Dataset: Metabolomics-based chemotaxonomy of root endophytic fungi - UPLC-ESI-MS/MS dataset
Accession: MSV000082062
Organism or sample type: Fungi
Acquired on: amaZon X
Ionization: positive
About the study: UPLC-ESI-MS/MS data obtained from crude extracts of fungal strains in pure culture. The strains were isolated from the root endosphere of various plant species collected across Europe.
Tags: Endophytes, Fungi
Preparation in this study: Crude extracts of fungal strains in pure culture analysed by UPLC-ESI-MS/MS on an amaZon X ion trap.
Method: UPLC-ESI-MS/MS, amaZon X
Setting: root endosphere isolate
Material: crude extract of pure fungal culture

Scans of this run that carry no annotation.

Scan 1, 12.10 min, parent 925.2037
#mz,RA
485.195,5
588.150,6
616.240,12
617.233,39
618.233,9
642.298,9
644.284,12
648.228,7
739.427,5
750.435,7
751.406,25
752.427,13
753.457,4
764.373,5
765.424,7
793.473,4
822.363,6
823.461,7
837.448,7
849.553,5
850.509,19
851.548,12
852.505,5
892.549,8
893.559,100
894.542,91
895.505,73
896.524,90

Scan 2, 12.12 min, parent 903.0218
#mz,RA
267.020,7
295.043,4
363.997,5
406.025,4
407.081,5
408.218,8
464.171,7
465.201,5
477.082,25
478.132,9
516.174,5
548.226,5
592.405,7
624.249,23
625.208,7
675.321,17
676.213,5
757.420,7
759.378,4
786.455,9
787.376,6
788.387,19
789.425,25
790.498,5
819.432,4
821.318,4
843.452,6
870.542,36
871.102,10
871.518,100
872.527,72
873.473,21
874.515,11

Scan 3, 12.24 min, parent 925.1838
#mz,RA
572.205,5
614.224,15
615.220,30
616.202,17
617.222,4
642.230,12
643.326,7
893.575,45
894.526,100
895.479,51
896.507,16

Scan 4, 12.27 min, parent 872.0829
#mz,RA
267.070,6
295.007,17
394.049,10
395.047,6
406.038,15
407.115,7
408.119,100
409.055,34
410.106,12
418.139,7
435.119,14
436.112,8
463.117,9
464.137,8
477.149,10
548.265,24
560.225,6
576.230,55
577.307,18
578.287,6
591.231,14
592.227,50
593.247,18
594.185,16
669.394,8
687.350,67
688.334,49
689.411,6
703.335,11
757.385,20
758.410,12
759.406,8
789.206,6
842.504,22
843.474,9
852.528,6

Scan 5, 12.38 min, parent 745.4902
#mz,RA
318.989,11
373.042,39
375.081,14
376.910,13
389.095,41
391.025,100
392.056,28
393.043,41
394.087,14
405.100,14
419.983,14
432.961,16
446.993,19
449.041,40
455.150,16
465.123,55
467.111,76
468.082,26
469.040,17
489.072,50
603.279,15
645.353,23
653.467,36
654.370,13
663.286,17
671.298,20
672.353,11
681.553,10
683.364,11
699.248,14
715.413,12
725.341,15
726.367,22
727.423,39
728.382,16
729.299,15

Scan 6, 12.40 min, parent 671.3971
#mz,RA
375.032,33
376.031,10
391.076,11
391.972,8
393.062,100
394.014,18
394.986,5
635.519,4
651.455,9
652.357,5
653.380,54
654.394,26

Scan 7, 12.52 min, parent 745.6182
#mz,RA
371.034,5
372.984,10
375.072,19
376.959,7
389.023,19
391.043,100
392.056,26
393.053,16
449.117,15
450.139,5
465.096,16
467.091,71
468.032,12
469.070,13
489.181,5
608.286,5
653.358,16
671.167,5
711.477,7
725.539,6
726.263,5
726.468,4
727.423,16
728.340,7

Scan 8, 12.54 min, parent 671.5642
#mz,RA
301.093,7
319.058,8
375.051,43
376.083,8
391.089,8
393.036,100
394.086,20
653.396,15
654.415,9

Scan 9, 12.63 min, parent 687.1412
#mz,RA
235.116,9
276.116,6
279.241,8
332.994,13
335.084,16
336.076,10
357.084,8
389.052,21
390.836,12
405.026,16
406.974,30
408.055,19
408.916,11
409.153,8
410.097,8
412.991,5
481.099,12
482.192,12
517.025,5
543.294,10
555.256,11
568.522,6
596.303,8
627.178,6
631.447,9
639.553,8
640.217,7
640.582,6
649.408,18
649.654,9
652.350,7
667.574,100
668.568,38
669.326,14
669.566,13
670.368,13

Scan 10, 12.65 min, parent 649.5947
#mz,RA
297.960,23
305.086,31
336.906,26
339.049,24
342.210,24
349.160,16
350.065,41
355.096,25
372.942,35
385.971,18
393.022,19
442.092,18
461.991,19
477.355,23
478.366,15
507.305,26
537.211,18
549.169,25
568.431,22
568.998,100
588.392,19
591.221,47
592.279,24
602.116,22
603.022,16
603.245,23
605.270,23
606.263,19
613.506,26
616.311,17
624.180,29
630.502,25
631.193,38
631.386,16
632.365,73
633.370,46

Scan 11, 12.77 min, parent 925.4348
#mz,RA
588.232,15
614.250,14
615.277,10
616.275,32
617.267,11
618.269,11
642.269,5
646.246,4
648.267,31
752.378,5
866.474,12
893.600,34
894.546,100
895.507,58
896.541,28

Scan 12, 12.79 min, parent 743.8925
#mz,RA
319.929,5
352.959,5
357.712,6
359.047,6
371.006,32
372.044,9
374.917,12
375.119,10
389.026,100
390.052,12
391.013,53
392.053,17
393.059,9
401.141,5
419.018,5
448.986,9
458.272,5
463.068,15
465.066,6
467.046,10
489.325,7
503.115,5
557.222,6
565.233,11
601.552,5
653.412,9
661.087,5
669.253,6
671.341,19
704.339,9
724.242,6
725.350,24
726.367,8
727.428,32
727.935,5
728.309,14
